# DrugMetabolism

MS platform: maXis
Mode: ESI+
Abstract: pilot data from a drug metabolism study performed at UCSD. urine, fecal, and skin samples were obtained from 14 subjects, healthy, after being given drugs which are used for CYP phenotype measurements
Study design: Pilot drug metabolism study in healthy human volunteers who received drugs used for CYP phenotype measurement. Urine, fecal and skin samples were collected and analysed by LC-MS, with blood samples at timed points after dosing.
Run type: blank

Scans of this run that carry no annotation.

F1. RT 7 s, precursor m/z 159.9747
141.9581 (100);
90.9452 (32);
113.9638 (19);
128.9467 (19);
153.9553 (16);
131.9709 (15);
146.9616 (15);
130.9618 (12);
135.9409 (11);
148.9742 (10);
100.9385 (9);
144.9933 (8);
84.9570 (7);
125.9582 (7);
99.9480 (7);
117.9324 (7);
129.9479 (6);
112.9720 (6)

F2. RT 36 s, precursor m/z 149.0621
149.0589 (100);
121.0041 (20);
122.0197 (8);
134.9413 (6)

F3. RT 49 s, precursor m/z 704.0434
644.0090 (100);
645.0112 (15);
646.0275 (5);
518.0036 (4);
625.0206 (3);
643.9354 (3);
370.0332 (3);
590.5280 (3);
611.7855 (2);
311.9607 (2);
645.1951 (2);
493.7929 (2);
337.1000 (2);
540.0172 (2);
601.8025 (2);
324.2915 (2);
506.8493 (2)

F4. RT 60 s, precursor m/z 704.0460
644.0099 (100);
645.0165 (22);
646.0286 (7);
83.0180 (6);
601.9742 (4);
474.8726 (4);
503.0033 (4);
599.8130 (3);
407.7546 (3);
503.2337 (3);
658.7789 (3);
410.8232 (3);
624.7170 (3);
647.0066 (3);
331.8755 (3);
418.7803 (3);
590.7096 (3);
641.0021 (3)

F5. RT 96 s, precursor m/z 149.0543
149.0580 (100);
80.9420 (8);
105.0224 (8);
132.0036 (8);
142.9856 (7);
130.9604 (5)

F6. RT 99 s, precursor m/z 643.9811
289.9207 (100);
376.8665 (94);
545.8128 (91);
641.0377 (82);
234.9798 (73);
446.8432 (73);
544.7454 (70);
486.8229 (64);
498.3210 (64);
546.7993 (64);
437.8224 (61);
502.8463 (58);
539.7714 (58);
560.7935 (58);
457.1176 (55);
488.7664 (55);
458.7793 (51);
602.0037 (51)

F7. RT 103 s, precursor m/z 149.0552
105.0316 (100);
123.9796 (85);
130.0083 (85);
122.0195 (70);
130.9606 (52)

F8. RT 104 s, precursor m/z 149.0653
132.0075 (100);
127.0341 (82);
131.9842 (66)

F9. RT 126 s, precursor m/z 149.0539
105.0319 (100);
121.0288 (49);
82.9370 (35);
139.9808 (35);
84.9585 (32);
124.9911 (28);
127.0066 (26);
132.0030 (26)

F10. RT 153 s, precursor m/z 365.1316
365.1358 (100);
160.9919 (12);
288.9506 (9);
338.9958 (9);
306.9669 (9);
363.1871 (8);
303.2116 (7);
309.0484 (7);
344.0137 (7);
306.9007 (6)

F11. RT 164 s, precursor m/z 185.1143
185.1170 (100);
163.9349 (12);
115.9655 (9);
139.1084 (8);
181.0060 (8);
123.9466 (6);
141.9545 (6);
181.9316 (6);
131.9747 (6);
155.0396 (6);
145.9406 (6);
179.9942 (5)

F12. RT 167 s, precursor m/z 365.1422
365.1378 (100);
352.8723 (10);
320.9866 (10);
340.9069 (8);
81.0671 (7);
335.9434 (7);
83.0145 (7);
243.0956 (6);
289.8480 (6);
231.1010 (5);
261.0408 (5);
280.9489 (5);
318.8835 (5);
322.9053 (5);
343.9809 (5)

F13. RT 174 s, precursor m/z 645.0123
645.0085 (100);
524.8432 (58);
566.6915 (46);
208.9403 (43);
521.8680 (34);
585.9368 (34);
216.8908 (33);
517.4050 (33);
478.8699 (31);
558.9506 (31);
542.4355 (30);
161.0973 (28);
557.9630 (28);
602.9111 (28);
484.8016 (27);
562.9216 (27);
311.0165 (25);
368.7963 (24)

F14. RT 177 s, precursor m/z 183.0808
159.9686 (100);
141.9542 (27);
161.0979 (23);
81.0653 (14);
148.9768 (14);
179.1048 (14);
142.9622 (12);
77.0042 (11);
168.0117 (11);
90.9433 (10);
124.0357 (10);
136.0771 (9);
164.9695 (9);
125.9637 (8);
143.0827 (7);
115.9786 (6);
79.0186 (6);
125.0754 (6)

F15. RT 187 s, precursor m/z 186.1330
163.1136 (100);
186.1297 (28);
145.1017 (27);
127.0945 (13);
181.9514 (13);
163.0013 (12);
182.1286 (11);
181.1226 (10);
104.0536 (10);
144.0017 (10);
165.1048 (10);
135.0732 (8);
169.1263 (8);
170.0590 (8);
93.0371 (7);
114.0526 (7);
121.0638 (6);
75.0263 (6)

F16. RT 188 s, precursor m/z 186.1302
163.1134 (100);
127.0917 (31);
186.1316 (26);
144.9940 (13);
181.1250 (12);
147.1037 (10);
145.1048 (9);
164.1158 (9);
181.0240 (7);
182.1303 (6);
126.9511 (6);
163.9354 (6);
146.1033 (5);
158.9950 (5);
84.9568 (5);
93.0352 (5);
161.9638 (4);
74.9858 (4)

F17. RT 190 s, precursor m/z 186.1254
163.1131 (100);
181.1276 (27);
145.1051 (20);
77.0020 (8);
164.1105 (8);
127.0925 (7);
146.1092 (6);
181.0211 (5);
163.0005 (5);
178.0238 (4);
75.0232 (4);
153.9548 (4);
128.0948 (4);
145.0853 (4);
75.0108 (3);
146.9638 (3);
181.9570 (3);
121.0606 (3)

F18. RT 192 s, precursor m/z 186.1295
163.1124 (100);
145.1004 (29);
181.1268 (25);
163.0014 (22);
144.9842 (18);
164.1132 (16);
186.1321 (16);
165.1136 (8);
181.0109 (7);
128.9538 (7);
139.0739 (7);
156.9626 (5);
121.0644 (5);
127.0893 (5)

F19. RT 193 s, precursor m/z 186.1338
163.1157 (100);
181.1237 (20);
127.0918 (17);
145.1034 (15);
75.0223 (10);
172.9908 (8);
84.9539 (6);
107.0513 (6);
171.0284 (6);
163.0744 (6);
181.0085 (6);
76.9999 (5);
163.0054 (5);
99.0627 (5);
144.9993 (5);
164.1072 (5);
182.1240 (5);
89.0396 (5)

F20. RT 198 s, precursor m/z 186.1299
163.1136 (100);
181.1266 (26);
145.1020 (20);
186.1307 (14);
75.0260 (12);
163.9420 (10);
165.1185 (9);
163.0084 (8);
79.0170 (7);
164.1178 (7);
181.0148 (7);
127.0849 (7);
99.0604 (5);
140.9513 (5);
159.9967 (4);
130.0149 (4);
146.1102 (4);
169.0192 (4)

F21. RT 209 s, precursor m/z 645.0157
645.0109 (100);
337.1050 (39);
364.4013 (29);
467.0170 (28);
470.2596 (28);
164.9537 (23);
544.9408 (23);
643.1117 (23);
498.8183 (21);
214.8796 (20);
506.8295 (20);
541.9741 (20);
381.0312 (19);
418.0100 (18);
482.9173 (18);
316.8613 (17);
514.9550 (17);
605.7016 (17)

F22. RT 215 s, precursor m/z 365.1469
310.6908 (100);
179.0653 (73);
203.0806 (70);
259.9521 (61);
290.8194 (57);
322.8398 (50);
210.9583 (48);
254.9964 (48);
305.0072 (48);
293.8739 (45);
347.3992 (45);
319.1880 (43);
340.8062 (41);
334.9062 (39);
338.8538 (39);
262.9348 (36)

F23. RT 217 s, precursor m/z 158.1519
158.1549 (100);
98.8561 (11);
115.9550 (9);
133.9665 (9);
135.0070 (6);
140.9463 (6)

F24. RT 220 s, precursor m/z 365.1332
365.1349 (100);
278.8876 (10);
281.0812 (10);
228.9628 (9);
249.0712 (9);
134.0616 (8);
307.1646 (8);
82.9411 (8);
303.8657 (8);
341.0269 (8);
322.7024 (7);
99.9771 (6);
357.9179 (6);
235.9160 (5);
265.8423 (5);
361.0855 (5)

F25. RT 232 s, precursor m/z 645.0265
337.1035 (100);
365.1003 (74);
566.5125 (74);
629.0131 (74);
570.1364 (72);
338.1108 (62);
554.4940 (62);
319.0538 (57);
528.8209 (51);
521.0052 (49);
220.0802 (47);
471.9238 (45);
573.0641 (45);
120.9884 (43);
236.9481 (43);
432.9571 (43);
440.8623 (40);
480.0679 (40)

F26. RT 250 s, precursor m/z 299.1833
299.1837 (100);
253.1795 (14);
263.1372 (7);
183.0737 (6);
257.1018 (5);
223.9677 (5)

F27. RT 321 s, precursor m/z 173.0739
173.0768 (100);
149.9416 (21);
110.9124 (7);
114.0888 (7);
118.9817 (6);
133.9260 (5)

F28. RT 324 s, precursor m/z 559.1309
559.1321 (100);
373.1060 (8);
223.0654 (4);
557.3250 (4);
311.0051 (3);
517.7251 (3);
226.0631 (3);
448.7044 (3);
555.4515 (3);
374.7907 (3);
478.9669 (3);
517.0331 (3);
556.3765 (3);
539.9943 (3);
312.8573 (2);
356.0644 (2);
195.0847 (2);
259.0054 (2)

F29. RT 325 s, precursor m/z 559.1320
559.1318 (100);
373.1019 (6);
374.1018 (4);
356.0714 (3);
225.0622 (3);
371.1029 (3);
357.0645 (3);
223.0643 (2);
358.0686 (2);
417.0397 (2);
298.0847 (2);
227.0685 (1);
301.0651 (1);
538.9778 (1);
372.1074 (1);
375.0928 (1);
355.0712 (1);
293.1316 (1)

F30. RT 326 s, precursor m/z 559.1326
559.1295 (100);
373.1001 (14);
223.0701 (6);
357.0745 (4);
224.0647 (4);
374.0822 (4);
355.0730 (4);
371.1037 (3);
225.0538 (3);
421.2307 (3);
285.0164 (3);
298.9996 (3);
358.0870 (2);
226.0716 (2);
287.0037 (2);
227.0407 (2);
284.9930 (2);
557.3131 (2)

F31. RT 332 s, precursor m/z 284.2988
284.2967 (100);
251.9130 (15);
233.8984 (14);
217.8696 (13);
262.8940 (11);
215.8865 (9);
225.1105 (9);
261.9003 (9);
184.0058 (9);
138.0637 (8);
211.0961 (8);
123.1157 (7);
243.8799 (7);
126.9705 (6);
134.0977 (6);
232.9078 (6);
249.9218 (6);
267.2530 (5)

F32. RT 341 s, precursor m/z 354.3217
331.3065 (100);
354.3185 (64);
77.0025 (36);
313.2965 (36);
111.1163 (18);
95.0119 (17);
332.2987 (15);
147.0838 (14);
90.0486 (11);
131.0830 (11);
127.0940 (11);
156.0308 (11);
332.9136 (10);
253.2413 (9);
314.2826 (9);
75.0239 (9);
133.0827 (9);
218.0377 (9)

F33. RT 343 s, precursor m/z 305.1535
280.9026 (100);
234.8920 (68);
177.9953 (41);
262.8933 (41);
133.9759 (34);
190.9487 (28);
252.9015 (27);
255.9072 (25);
286.2734 (25);
203.9805 (23);
303.1376 (23)

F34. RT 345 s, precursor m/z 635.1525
633.1505 (100);
635.1507 (32);
298.0770 (5);
226.0709 (4);
632.1823 (4);
227.0583 (3);
226.0355 (3);
309.2044 (3);
374.1068 (3);
566.6295 (3);
158.0469 (3);
633.2437 (3);
227.0342 (3);
373.0717 (3);
268.7982 (3);
331.8940 (3);
572.8469 (3);
195.1044 (2)

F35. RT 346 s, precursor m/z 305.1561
305.1596 (100);
280.8984 (15);
303.1508 (13);
173.1148 (8);
247.1446 (8);
80.9431 (7);
191.8913 (7);
234.9090 (6);
262.8261 (6);
101.0559 (6);
238.8830 (6);
279.8452 (6);
282.8969 (6);
299.0098 (5)

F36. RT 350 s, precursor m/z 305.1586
305.1593 (100);
280.9012 (20);
282.8948 (13);
298.9093 (7);
134.9731 (7);
217.1094 (6);
128.9646 (5);
246.8857 (5);
301.9476 (5);
99.0427 (5);
154.0831 (5);
238.9011 (5);
93.0722 (5);
254.8973 (5);
300.9109 (5);
212.8899 (4);
218.9045 (4);
259.9642 (4)

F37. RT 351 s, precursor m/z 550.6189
337.8252 (100);
239.2056 (95);
336.8147 (90);
298.3723 (78);
298.3443 (75);
270.2809 (65);
107.9753 (62);
547.1482 (62);
80.9432 (60);
487.1102 (58);
162.8950 (55);
270.9962 (55);
365.0995 (55);
433.0054 (55);
288.9345 (53);
428.7197 (53);
407.3064 (47);
409.0909 (45)

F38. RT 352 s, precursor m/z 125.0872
125.0834 (100);
116.9693 (47);
83.0554 (13);
84.9459 (8);
101.9543 (8);
115.9602 (8)

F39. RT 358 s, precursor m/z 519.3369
347.1805 (100);
459.3040 (79);
403.2428 (57);
460.3033 (12);
236.0567 (11);
348.1798 (11);
404.2401 (8);
291.1074 (7);
419.2640 (7);
517.3669 (6);
185.0346 (6);
459.2451 (6);
499.0096 (5);
517.3283 (5);
235.0510 (5);
382.2412 (5);
344.7719 (5);
190.9050 (5)

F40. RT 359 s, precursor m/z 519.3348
459.3035 (100);
403.2440 (56);
347.1775 (46);
461.3049 (14);
291.1095 (13);
481.2792 (11);
460.2818 (11);
235.0540 (10);
348.1796 (9);
365.1942 (8);
267.1885 (8);
472.7166 (7);
302.0207 (7);
473.1530 (7);
381.1334 (7);
330.8115 (6);
352.9091 (6);
476.3953 (6)

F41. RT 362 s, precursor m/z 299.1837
299.1842 (100);
273.1130 (13);
277.8799 (12);
79.0513 (11);
90.9791 (10);
275.9319 (10);
141.0879 (9);
233.9014 (8);
223.2029 (7);
188.1225 (7);
241.8537 (6);
235.8974 (5)

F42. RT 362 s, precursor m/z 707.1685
707.1691 (100);
373.0995 (27);
371.1042 (14);
372.1140 (11);
225.0523 (10);
447.1157 (10);
644.0206 (9);
358.0704 (8);
359.0234 (8);
190.9017 (7);
448.1304 (7);
361.0302 (7);
357.0827 (6);
299.0648 (5);
286.0143 (5);
445.1302 (5);
80.9404 (5);
417.0373 (5)

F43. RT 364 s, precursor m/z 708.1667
708.1633 (100);
357.0719 (9);
358.0668 (8);
372.1060 (7);
447.1096 (6);
371.0997 (6);
432.0895 (5);
374.1011 (5);
176.0615 (4);
360.0674 (4);
448.1109 (4);
282.2614 (3);
299.0882 (3);
359.0390 (3);
299.0546 (3);
305.0613 (3);
430.0871 (3);
352.7867 (3)

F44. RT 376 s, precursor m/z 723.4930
663.4488 (100);
607.4004 (80);
664.4550 (67);
495.2679 (47);
551.3270 (44);
608.3998 (25);
686.4324 (23);
685.4327 (20);
552.3347 (19);
551.3666 (16);
190.9051 (15);
496.2760 (15);
681.1278 (9);
161.1440 (8);
440.2072 (8);
665.4841 (8);
478.7867 (8);
609.4097 (8)

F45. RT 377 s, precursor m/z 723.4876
663.4556 (100);
664.4595 (40);
607.3929 (28);
551.3293 (27);
685.4316 (21);
552.3322 (20);
495.2705 (17);
608.3946 (15);
665.4602 (11);
686.4351 (9);
439.2101 (9);
607.4540 (4);
496.2666 (3);
663.3340 (3);
161.0942 (3);
554.9880 (3);
129.0159 (2);
553.3392 (2)

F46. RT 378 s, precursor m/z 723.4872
663.4554 (100);
664.4589 (42);
607.3914 (30);
685.4391 (28);
551.3262 (13);
665.4611 (13);
608.3980 (12);
495.2680 (9);
552.3309 (6);
496.2737 (6);
686.4409 (5);
609.3953 (3);
383.1300 (2);
439.2102 (2);
608.5176 (2)

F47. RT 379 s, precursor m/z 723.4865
663.4532 (100);
664.4579 (50);
607.3909 (33);
685.4350 (24);
551.3265 (19);
495.2661 (17);
608.3947 (14);
665.4621 (8);
686.4431 (7);
439.2040 (6);
552.3335 (5);
609.3932 (4);
496.2687 (4);
383.1456 (4);
497.2809 (2)

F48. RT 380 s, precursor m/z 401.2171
352.6765 (100);
353.6750 (43);
353.1782 (41);
399.3097 (38);
378.0057 (38);
379.0097 (22);
401.2200 (20);
347.9968 (17);
399.2228 (17);
354.1805 (16);
380.7085 (15);
361.6943 (15);
399.2604 (14);
367.9948 (13);
357.7975 (12);
377.0022 (12);
389.7067 (11);
360.1949 (11)

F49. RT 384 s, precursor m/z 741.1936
299.0634 (100);
359.0302 (59);
429.0941 (49);
503.1106 (43);
300.0617 (39);
415.0373 (32);
504.1112 (28);
355.0739 (24);
301.0586 (23);
239.0891 (23);
416.0388 (21);
417.0414 (21);
167.0542 (18);
281.0522 (15);
341.0155 (14);
223.0831 (11);
282.0542 (11);
344.9883 (10)

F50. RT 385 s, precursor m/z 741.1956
299.0628 (100);
503.1072 (59);
239.0962 (36);
429.0884 (36);
359.0270 (31);
355.0700 (30);
281.0523 (24);
504.1086 (23);
300.0619 (22);
505.1073 (22);
415.0370 (21);
430.0897 (14);
431.0932 (13);
416.0394 (12);
167.0536 (10);
360.0322 (10);
417.0364 (10);
225.0412 (9)

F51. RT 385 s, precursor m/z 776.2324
371.1028 (100);
355.0700 (80);
445.1190 (65);
299.0663 (49);
429.0901 (42);
372.1043 (38);
223.0661 (35);
356.0685 (26);
359.0276 (24);
297.0804 (23);
446.1275 (21);
281.0486 (21);
285.0067 (17);
360.0347 (17);
504.0999 (16);
503.1047 (14);
225.0404 (14);
266.9999 (13)

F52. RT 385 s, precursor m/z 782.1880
782.1849 (100);
357.0690 (35);
371.1067 (26);
373.1008 (21);
431.0913 (20);
223.0630 (18);
299.0648 (18);
356.0774 (18);
355.0706 (18);
447.1124 (17);
374.0981 (15);
300.0550 (14);
429.0916 (12);
375.0854 (12);
522.1269 (11);
430.0921 (11);
362.0222 (10);
448.1216 (10)

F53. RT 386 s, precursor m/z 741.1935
299.0621 (100);
429.0910 (46);
359.0276 (36);
300.0632 (35);
239.0947 (23);
355.0757 (23);
504.1121 (22);
430.0819 (18);
416.0330 (18);
301.0635 (16);
167.0519 (16);
344.9803 (15);
503.1009 (15);
281.0551 (13);
225.0455 (12);
360.0269 (11);
431.0919 (11);
341.0163 (10)

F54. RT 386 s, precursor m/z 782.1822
782.1785 (100);
371.1055 (52);
373.0959 (42);
372.1063 (40);
357.0725 (30);
448.1190 (17);
223.0713 (16);
430.0881 (15);
356.0897 (15);
179.0778 (14);
355.0734 (14);
358.0642 (14);
281.0510 (13);
429.0923 (13);
301.0575 (12);
376.0876 (12);
299.0523 (12);
283.0504 (11)

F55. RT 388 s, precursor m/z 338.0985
160.1122 (100);
87.0484 (92);
193.1074 (92);
115.1103 (89);
249.1600 (87);
336.2067 (71);
243.1270 (66);
297.3044 (66);
248.0070 (58);
186.9657 (55);
293.9691 (55);
297.0771 (50);
191.0209 (47);
277.2004 (47);
336.3319 (45)

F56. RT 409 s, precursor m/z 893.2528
355.0709 (100);
371.1029 (65);
356.0706 (46);
445.1218 (41);
299.0637 (40);
429.0928 (36);
357.0699 (28);
372.1060 (28);
297.0854 (25);
239.0938 (24);
359.0325 (20);
373.0946 (19);
446.1189 (18);
519.1365 (16);
430.0907 (14);
447.1205 (13);
431.0933 (12);
285.0065 (12)

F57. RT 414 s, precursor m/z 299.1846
299.1859 (100);
261.2298 (10);
297.2663 (10);
139.0712 (8);
211.0938 (8);
283.1596 (8);
239.1489 (8);
123.0728 (7);
124.0846 (7);
264.2350 (7);
158.1834 (7);
226.9714 (7);
97.1005 (6);
195.1398 (6);
135.0840 (6);
240.1514 (6);
259.8989 (6);
262.0388 (6)

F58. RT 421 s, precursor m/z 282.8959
261.8955 (100);
233.9028 (25);
133.0817 (18);
215.8938 (15);
281.1708 (13);
280.9099 (9);
277.9091 (7);
254.9050 (7);
279.9083 (7);
125.0958 (7);
124.1196 (7);
163.1087 (7);
256.8865 (7);
89.0559 (6);
231.9086 (6);
251.9079 (6);
202.8855 (6);
238.8755 (6)

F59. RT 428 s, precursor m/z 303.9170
280.9049 (100);
234.8952 (67);
262.8890 (52);
281.9006 (45);
282.8886 (32);
252.9056 (28);
218.9017 (19);
250.8864 (18);
261.8947 (17);
254.8989 (17);
238.9076 (15);
265.9919 (15);
236.9135 (13);
113.0602 (12);
268.9051 (12);
298.9140 (12);
242.9955 (11);
280.8494 (11)

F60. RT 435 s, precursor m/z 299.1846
299.1850 (100);
133.0859 (17);
239.1514 (16);
253.1804 (10);
284.0594 (9);
283.1792 (8);
255.1281 (8);
236.9027 (7);
252.9043 (7);
290.1003 (7);
176.9819 (6);
177.1087 (6);
199.1100 (6);
297.0764 (6);
174.0917 (6);
284.1795 (6);
293.9792 (6);
209.0836 (5)

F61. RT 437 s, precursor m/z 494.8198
489.8084 (100);
381.8028 (62);
426.7898 (33);
471.7964 (32);
318.7892 (31);
379.8123 (26);
415.8028 (23);
490.8076 (22);
363.7933 (20);
424.8079 (20);
399.8113 (19);
491.8119 (17);
264.9650 (16);
487.8017 (13);
444.7985 (13);
453.7795 (13);
276.7842 (12);
325.7995 (12)

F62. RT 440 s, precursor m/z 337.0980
184.9807 (100);
205.1941 (97);
85.0987 (94);
214.1069 (84);
134.0195 (81);
335.1825 (72);
149.1278 (69);
262.2580 (66);
297.0146 (66);
132.9859 (56);
139.1109 (56);
204.8805 (56);
207.9883 (56);
295.9684 (56);
319.0650 (56);
239.8842 (53);
263.9796 (50)

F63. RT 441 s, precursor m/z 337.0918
203.0203 (100);
85.0956 (90);
114.9779 (90);
293.1021 (90);
275.9412 (80);
304.8513 (80);
292.8776 (77);
271.2035 (73);
244.8875 (70);
320.0275 (67);
335.2060 (67);
297.0754 (63);
303.3005 (53)

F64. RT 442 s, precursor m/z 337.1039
337.1054 (100);
87.0402 (7);
222.0549 (7);
203.1771 (6);
84.0779 (5);
117.9549 (5);
171.1480 (5);
200.8653 (5);
276.9305 (5);
278.2462 (5);
175.9976 (5);
235.8920 (4);
266.1055 (4);
319.8765 (4);
181.1063 (4);
205.1922 (4);
281.0780 (4);
311.1189 (4)

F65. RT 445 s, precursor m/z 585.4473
585.4531 (100);
529.3879 (12);
546.1085 (12);
583.2239 (12);
504.9535 (12);
270.0956 (10);
226.8934 (10);
345.9111 (10);
239.0855 (9);
455.9825 (9);
538.7516 (9);
583.0583 (9);
173.0828 (9);
353.8974 (9);
491.7354 (8);
558.0369 (8);
153.0326 (8);
323.0304 (8)

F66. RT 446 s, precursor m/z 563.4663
282.2824 (100);
310.3112 (99);
209.1190 (35);
237.1126 (33);
327.3376 (29);
563.4675 (26);
311.3204 (20);
283.2821 (19);
293.1791 (16);
281.2949 (15);
299.3079 (14);
309.3314 (14);
507.3987 (11);
153.0505 (11);
238.1195 (9);
175.0738 (9);
191.1106 (9);
328.3363 (8)

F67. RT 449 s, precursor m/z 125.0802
125.0804 (100);
115.9618 (12);
83.0554 (3);
116.9629 (2);
107.0578 (1);
84.0422 (1);
85.0582 (1);
110.9566 (1);
108.0532 (1);
117.9405 (1)

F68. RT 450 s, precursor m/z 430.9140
226.9528 (100);
158.9645 (30);
362.9224 (11);
90.9707 (9);
144.0782 (8);
312.0233 (7);
294.9250 (7);
160.0288 (6);
261.0839 (6);
428.2264 (5);
311.2969 (5);
304.1571 (4);
429.2472 (4);
349.1914 (4);
429.3148 (4)

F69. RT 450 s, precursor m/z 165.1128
165.1153 (100);
148.0845 (49);
124.0877 (33);
83.0565 (18);
125.1032 (6);
119.9567 (6);
92.0482 (5);
131.0700 (5);
162.0043 (5);
123.0520 (4);
148.0500 (4)

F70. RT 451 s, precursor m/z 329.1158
329.1147 (100);
314.0911 (62);
299.0681 (36);
288.0920 (15);
282.8821 (13);
315.0954 (10);
300.0760 (9);
284.8858 (8);
273.0713 (7);
271.0751 (7);
208.8805 (7);
236.8766 (6);
316.0904 (6);
283.1270 (5);
285.0900 (5);
256.0585 (5);
264.8729 (4);
218.8769 (4)
